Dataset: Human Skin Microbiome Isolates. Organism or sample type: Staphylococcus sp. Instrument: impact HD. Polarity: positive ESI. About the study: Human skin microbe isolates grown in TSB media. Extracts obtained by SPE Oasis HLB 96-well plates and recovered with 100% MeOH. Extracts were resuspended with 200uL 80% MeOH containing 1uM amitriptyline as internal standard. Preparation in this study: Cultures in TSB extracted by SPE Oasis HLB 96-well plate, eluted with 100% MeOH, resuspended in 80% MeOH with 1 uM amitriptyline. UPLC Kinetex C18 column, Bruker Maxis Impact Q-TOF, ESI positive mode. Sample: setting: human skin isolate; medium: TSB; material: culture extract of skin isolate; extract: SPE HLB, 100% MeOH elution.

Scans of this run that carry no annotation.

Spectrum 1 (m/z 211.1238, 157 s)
70.0265 | 29.1; 86.0608 | 22.5; 98.0264 | 21.2; 114.0601 | 15.3; 126.0497 | 4.4; 137.0434 | 3.9; 138.1000 | 45.8; 153.0397 | 12.5; 154.0479 | 100.0; 155.0527 | 6.9; 155.1285 | 17.0; 183.1266 | 29.7; 194.0963 | 5.4; 211.1242 | 39.8

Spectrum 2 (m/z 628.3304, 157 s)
127.0574 | 5.5; 155.0560 | 24.8; 186.1016 | 19.4; 187.0493 | 9.7; 243.1170 | 17.0; 256.1136 | 8.1; 261.1291 | 5.7; 284.1104 | 52.0; 285.1134 | 8.2; 302.1223 | 8.6; 318.1543 | 7.6; 397.2007 | 5.7; 415.2123 | 100.0; 416.2151 | 26.6

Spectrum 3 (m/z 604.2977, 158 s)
70.0264 | 17.9; 116.0399 | 20.5; 136.0478 | 58.5; 169.1097 | 70.2; 197.1075 | 71.2; 227.0846 | 86.6; 233.1107 | 74.6; 261.1080 | 100.0; 326.1599 | 87.6; 360.1823 | 36.7; 441.2287 | 24.2; 489.2308 | 75.0; 490.2338 | 24.1; 604.2973 | 43.1

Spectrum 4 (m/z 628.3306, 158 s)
127.0573 | 5.7; 155.0561 | 26.2; 186.1016 | 21.2; 187.0494 | 9.9; 243.1173 | 18.5; 256.1136 | 8.9; 261.1288 | 5.4; 284.1104 | 53.9; 285.1137 | 9.5; 302.1223 | 8.1; 318.1544 | 7.9; 397.2009 | 6.4; 415.2122 | 100.0; 416.2153 | 26.8

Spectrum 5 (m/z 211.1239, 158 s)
70.0264 | 30.6; 86.0607 | 26.1; 98.0264 | 29.2; 114.0601 | 12.0; 127.0574 | 4.8; 137.0431 | 4.2; 138.0998 | 47.4; 153.0397 | 13.6; 154.0479 | 100.0; 155.0531 | 8.3; 155.1285 | 14.9; 183.1266 | 30.5; 194.0961 | 5.2; 211.1237 | 43.2

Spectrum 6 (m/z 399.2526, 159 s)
70.0264 | 38.2; 72.0423 | 5.4; 86.0606 | 6.4; 139.0588 | 9.7; 141.0388 | 3.5; 143.0907 | 19.4; 169.0368 | 4.7; 171.0887 | 4.0; 183.0540 | 5.1; 183.1267 | 21.6; 215.1193 | 12.9; 229.1363 | 100.0; 230.1394 | 13.0; 266.0977 | 7.5

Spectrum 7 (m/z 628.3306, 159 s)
70.0265 | 7.2; 127.0574 | 6.6; 155.0560 | 30.9; 186.1017 | 23.8; 187.0495 | 11.7; 197.1078 | 7.6; 243.1172 | 20.1; 256.1135 | 9.5; 284.1103 | 57.3; 285.1134 | 9.7; 302.1220 | 8.8; 318.1545 | 8.0; 415.2120 | 100.0; 416.2153 | 26.6

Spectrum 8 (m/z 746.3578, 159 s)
217.1145 | 60.4; 226.1366 | 18.2; 244.1489 | 98.6; 259.0595 | 17.9; 284.1105 | 24.1; 383.1849 | 15.5; 397.2012 | 14.0; 488.2837 | 16.4; 497.2765 | 17.7; 682.3580 | 71.7; 683.3608 | 32.3; 743.4042 | 45.4; 744.4055 | 13.4; 746.3574 | 100.0

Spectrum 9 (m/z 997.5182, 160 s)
314.1596 | 21.4; 346.1409 | 8.8; 363.1689 | 7.9; 446.2091 | 8.8; 474.2059 | 51.8; 475.2091 | 11.1; 524.3050 | 7.5; 571.2614 | 9.2; 656.3530 | 15.9; 657.3558 | 5.2; 684.3484 | 77.6; 685.3516 | 28.1; 686.3540 | 6.9; 997.5174 | 100.0

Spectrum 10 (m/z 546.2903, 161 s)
70.0264 | 11.9; 116.0398 | 12.7; 136.0477 | 15.3; 143.0906 | 11.0; 171.0891 | 6.6; 215.1197 | 18.8; 227.0844 | 7.3; 233.1107 | 100.0; 234.1140 | 18.0; 261.1077 | 51.0; 262.1109 | 10.5; 268.1508 | 5.7; 279.1198 | 19.0; 376.1780 | 16.4

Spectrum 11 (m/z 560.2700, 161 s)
70.0266 | 8.5; 120.0507 | 15.2; 141.0749 | 26.6; 169.0732 | 38.4; 170.0763 | 4.4; 217.1140 | 9.4; 245.0967 | 100.0; 246.1000 | 14.8; 298.1421 | 4.3; 316.1538 | 8.0; 392.1738 | 9.2; 560.2702 | 7.8

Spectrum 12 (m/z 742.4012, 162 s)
169.1095 | 20.9; 197.1069 | 20.9; 213.1404 | 19.5; 244.1125 | 89.7; 284.1106 | 70.7; 369.2047 | 21.5; 383.1848 | 67.2; 397.2009 | 48.9; 468.2777 | 28.5; 496.2738 | 63.6; 504.2418 | 22.6; 595.3446 | 20.6; 643.3314 | 21.9; 742.4014 | 100.0
